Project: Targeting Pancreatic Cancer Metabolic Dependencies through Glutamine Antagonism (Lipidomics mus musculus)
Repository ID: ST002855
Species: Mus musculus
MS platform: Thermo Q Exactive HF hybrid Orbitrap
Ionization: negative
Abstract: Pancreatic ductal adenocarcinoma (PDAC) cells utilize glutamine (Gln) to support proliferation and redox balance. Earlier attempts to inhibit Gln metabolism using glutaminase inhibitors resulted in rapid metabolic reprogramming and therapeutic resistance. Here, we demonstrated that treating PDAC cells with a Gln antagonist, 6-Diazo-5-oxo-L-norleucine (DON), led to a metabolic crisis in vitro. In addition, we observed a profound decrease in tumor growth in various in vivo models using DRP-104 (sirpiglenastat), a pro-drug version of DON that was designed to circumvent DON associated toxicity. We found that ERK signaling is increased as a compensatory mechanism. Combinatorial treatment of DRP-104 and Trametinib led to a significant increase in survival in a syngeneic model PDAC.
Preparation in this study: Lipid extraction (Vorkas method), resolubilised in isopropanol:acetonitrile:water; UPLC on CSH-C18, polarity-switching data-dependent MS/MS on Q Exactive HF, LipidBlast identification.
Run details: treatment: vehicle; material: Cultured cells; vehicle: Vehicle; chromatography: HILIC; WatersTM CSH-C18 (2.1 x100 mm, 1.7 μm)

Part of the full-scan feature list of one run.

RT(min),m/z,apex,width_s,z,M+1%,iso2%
12.34,870.549,2.5e4,11,1,49,-
12.34,647.466,2.4e4,13,1,45,-
12.34,956.539,2.2e4,11,1,64,-
12.34,1034.555,2.2e4,12,1,59,23
12.34,974.566,2.1e4,8,1,61,-
12.34,1062.586,1.7e4,12,1,41,-
12.34,468.315,1.6e4,12,-,-,-
12.34,817.002,1.5e4,8,-,-,-
12.34,958.509,1.5e4,11,-,-,-
12.34,969.543,1.3e4,11,1,48,-
12.34,1130.573,1.2e4,11,1,52,-
12.34,808.512,1.2e4,8,1,48,-
12.34,860.520,1.1e4,12,1,84,45
12.34,1574.139,1.1e4,8,1,89,46
12.34,960.550,9.5e3,11,1,39,-
12.34,1065.561,9.2e3,12,-,-,-
12.34,877.537,8.4e3,8,-,-,-
12.34,753.470,8.1e3,14,1,66,-
12.34,1051.545,8.0e3,13,1,61,-
12.34,944.523,7.7e3,8,-,-,-
12.34,1038.541,7.4e3,11,-,-,-
12.34,421.299,7.4e3,12,-,-,-
12.34,961.483,7.1e3,8,1,67,-
12.34,934.464,7.1e3,11,-,-,-
12.34,484.213,7.1e3,11,-,-,-
12.34,900.537,7.0e3,9,-,-,-
12.34,935.469,6.9e3,12,-,-,-
12.34,658.400,6.5e3,8,-,-,-
12.36,980.583,6.6e4,12,1,49,21
12.36,868.599,3.7e4,20,-,-,-
12.36,1048.571,3.3e4,11,1,54,22
12.36,983.559,1.7e4,12,1,64,-
12.36,959.513,1.5e4,11,1,41,-
12.36,816.983,1.4e4,8,1,46,-
12.36,1116.558,1.2e4,11,1,55,-
12.36,815.577,1.0e4,11,-,-,-
12.36,1012.796,7.7e3,9,1,76,-
12.36,1102.543,7.7e3,13,-,-,-
12.36,1020.539,7.4e3,8,-,-,-
12.36,798.566,7.2e3,12,1,62,-
12.36,912.482,7.0e3,17,1,51,-
12.36,378.153,7.0e3,14,-,-,-
12.38,772.551,1.1e4,9,1,35,-
12.38,943.554,9.7e3,9,-,-,-
12.38,1024.526,7.6e3,16,-,-,-
12.40,662.477,6.6e3,8,-,-,-
12.42,870.527,1.5e4,10,1,44,-
12.42,734.514,1.4e4,9,1,50,-
12.45,812.581,1.8e4,9,1,49,-
12.45,764.525,7.1e3,9,-,-,-
12.49,738.509,2.5e4,12,1,51,18
12.49,948.596,1.9e4,18,1,50,18
12.49,834.528,1.3e4,10,1,48,-
12.49,836.547,1.1e4,10,1,55,-
12.49,869.602,8.1e3,17,-,-,-
12.49,670.483,6.7e3,10,-,-,-
12.51,852.577,2.6e4,18,1,62,-
12.51,934.581,1.7e4,17,1,56,-
12.51,929.576,1.6e4,14,-,-,-
12.51,842.548,8.3e3,17,-,-,-
12.51,869.568,8.1e3,18,1,56,-
12.51,826.598,7.4e3,8,-,-,-
12.51,1016.584,7.4e3,17,1,72,-
12.53,850.619,2.1e4,13,1,50,16
12.53,796.512,1.5e4,9,1,55,-
12.56,788.582,3.1e4,9,1,48,-
12.56,775.598,8.3e3,12,1,47,-
12.58,553.875,2.7e4,12,1,20,-
12.58,953.577,1.6e4,8,-,-,-
12.58,539.860,7.1e3,10,-,-,-
12.58,698.514,6.7e3,14,1,57,-
12.60,746.514,3.6e4,17,1,44,-
12.60,849.581,3.5e4,14,1,23,-
12.60,823.527,1.3e4,10,-,-,-
12.60,903.560,1.3e4,9,1,39,-
12.60,905.530,9.3e3,12,-,-,-
12.60,807.541,8.1e3,8,1,41,-
12.60,763.225,6.9e3,8,-,-,-
12.60,1035.580,6.2e3,8,-,-,-
12.62,766.572,5.3e4,9,1,46,12
12.62,913.588,4.7e4,10,1,49,16
12.62,927.605,3.0e4,9,1,49,15
12.62,801.545,2.5e4,10,-,-,-
12.62,995.592,1.7e4,9,1,66,18
12.62,930.581,1.4e4,13,1,57,-
12.62,824.531,1.3e4,9,1,37,25
12.62,775.551,1.3e4,9,-,-,-
12.62,981.578,1.2e4,10,1,50,-
12.62,916.566,1.0e4,9,-,-,-
12.62,1009.608,9.3e3,8,1,51,-
12.62,921.588,9.2e3,9,-,-,-
12.62,834.564,9.0e3,10,1,58,-
12.62,906.534,8.6e3,12,-,-,-
12.62,1063.579,7.8e3,9,1,60,-
12.62,989.575,6.2e3,9,1,48,-
12.64,739.554,4.9e4,9,1,42,31
12.64,892.609,4.5e4,16,1,59,18
12.64,778.562,4.2e4,10,1,42,13
12.64,689.561,3.6e4,10,1,34,11
12.64,534.489,3.4e4,8,1,47,-
12.64,821.557,2.8e4,12,1,47,24
12.64,618.522,2.2e4,8,1,40,-
12.64,694.473,1.7e4,9,1,42,-
12.64,800.546,1.4e4,12,-,-,-
12.64,626.501,1.3e4,8,1,32,-
12.64,610.506,1.2e4,8,-,-,-
12.64,755.486,9.9e3,19,-,-,-
12.64,889.545,9.8e3,10,1,48,-
12.64,1077.594,7.9e3,9,1,49,-
12.64,624.522,6.7e3,8,-,-,-
12.66,878.593,6.8e3,16,1,53,-
12.69,897.588,2.6e4,9,-,-,-
12.69,782.591,1.3e4,9,1,30,-
12.69,922.588,9.1e3,10,-,-,-
12.71,744.565,4.5e4,10,1,49,15
12.71,698.559,3.6e4,10,1,49,12
12.71,840.583,2.2e4,9,1,53,-
12.71,838.598,1.4e4,10,1,49,-
12.71,760.531,7.9e3,8,-,-,-
12.71,908.572,6.8e3,10,1,42,-
12.73,826.567,1.5e4,9,1,56,-
12.73,850.520,7.4e3,12,1,42,-
12.75,768.517,1.5e4,10,1,42,-
12.77,798.567,7.7e3,13,1,58,-
12.79,968.226,1.2e4,8,1,88,78
12.82,850.619,3.1e4,10,1,50,14
12.82,708.499,1.5e4,9,1,59,-
12.84,899.584,2.1e4,21,-,-,-
12.84,770.497,1.6e4,9,1,41,-
12.84,804.518,1.6e4,8,1,47,-
12.84,901.556,1.2e4,12,-,-,-
12.84,790.502,7.0e3,8,-,-,-
12.86,807.495,6.9e3,13,-,-,-
12.90,723.499,1.3e4,12,-,-,-
12.90,958.518,8.2e3,8,2,100,-
12.92,874.595,1.7e4,25,1,48,14
12.92,801.586,1.4e4,9,-,-,-
12.92,799.551,9.8e3,7,-,-,-
12.95,774.567,5.8e4,8,1,47,11
12.95,772.551,3.2e4,8,1,49,-
12.95,761.535,1.6e4,9,1,45,-
12.95,760.551,1.1e4,9,-,-,-
12.95,856.570,6.2e3,10,1,58,-
12.97,699.498,7.1e4,18,1,43,11
12.97,875.567,4.1e4,8,1,45,16
12.97,820.512,3.6e4,8,1,52,17
12.97,823.487,1.5e4,8,1,40,-
12.97,796.468,1.2e4,6,1,58,-
12.97,781.502,9.5e3,17,-,-,-
12.97,796.551,8.9e3,6,1,52,-
12.97,806.496,8.7e3,8,-,-,-
12.99,828.577,4.3e4,16,1,53,-
12.99,902.516,1.2e4,8,1,58,-
12.99,945.509,1.0e4,5,2,76,-
12.99,888.499,6.5e3,8,1,60,-
13.01,910.580,1.9e4,14,1,59,-
13.01,845.568,1.2e4,16,1,53,-
13.01,830.554,1.1e4,8,1,57,-
13.01,876.635,9.8e3,8,1,45,-
13.01,672.498,9.4e3,9,1,51,-
13.03,788.582,2.1e4,14,1,51,-
13.03,734.536,1.8e4,6,1,54,-
13.03,818.549,1.3e4,13,-,-,-
13.03,816.540,9.6e3,8,-,-,-
13.03,806.583,9.5e3,12,-,-,-
13.03,774.530,8.8e3,10,1,45,-
13.03,830.533,8.1e3,10,1,59,-
13.03,724.504,8.1e3,17,-,-,-
13.03,992.583,7.8e3,16,1,52,-
13.05,597.485,7.2e4,8,1,38,8
13.05,775.598,5.2e4,8,1,54,12
13.05,570.466,3.2e4,8,1,36,31
13.05,594.511,2.1e4,8,1,41,-
13.05,900.635,1.9e4,8,1,77,-
13.05,822.567,1.0e4,5,1,49,-
13.05,995.586,6.6e3,9,1,69,-
13.08,924.596,2.1e4,16,1,49,-
13.08,580.495,9.6e3,9,-,-,-
13.08,857.445,7.3e3,10,-,-,-
13.08,761.583,7.0e3,9,-,-,-
13.08,900.551,6.2e3,10,-,-,-
13.10,1051.573,4.1e4,8,1,56,19
13.10,945.526,3.7e4,6,1,43,23
13.10,826.598,3.6e4,8,1,37,-
13.10,799.487,3.4e4,8,1,40,-
13.10,972.544,3.4e4,8,1,56,-
13.10,772.468,2.4e4,8,1,62,45
13.10,878.516,2.4e4,9,1,54,-
13.10,847.572,2.2e4,13,-,-,-
13.10,782.496,2.2e4,8,1,51,-
13.10,955.553,2.1e4,6,1,57,-
13.10,1037.557,2.0e4,8,1,62,23
13.10,864.499,1.8e4,8,1,63,-
13.10,777.505,1.2e4,6,1,61,-
13.10,985.534,1.2e4,5,-,-,-
13.10,1133.576,1.2e4,8,1,71,-
13.10,1027.528,1.2e4,6,1,56,-
13.10,834.458,1.1e4,6,-,-,-
13.10,1007.516,1.1e4,8,1,59,-
13.10,734.514,1.1e4,16,1,41,-
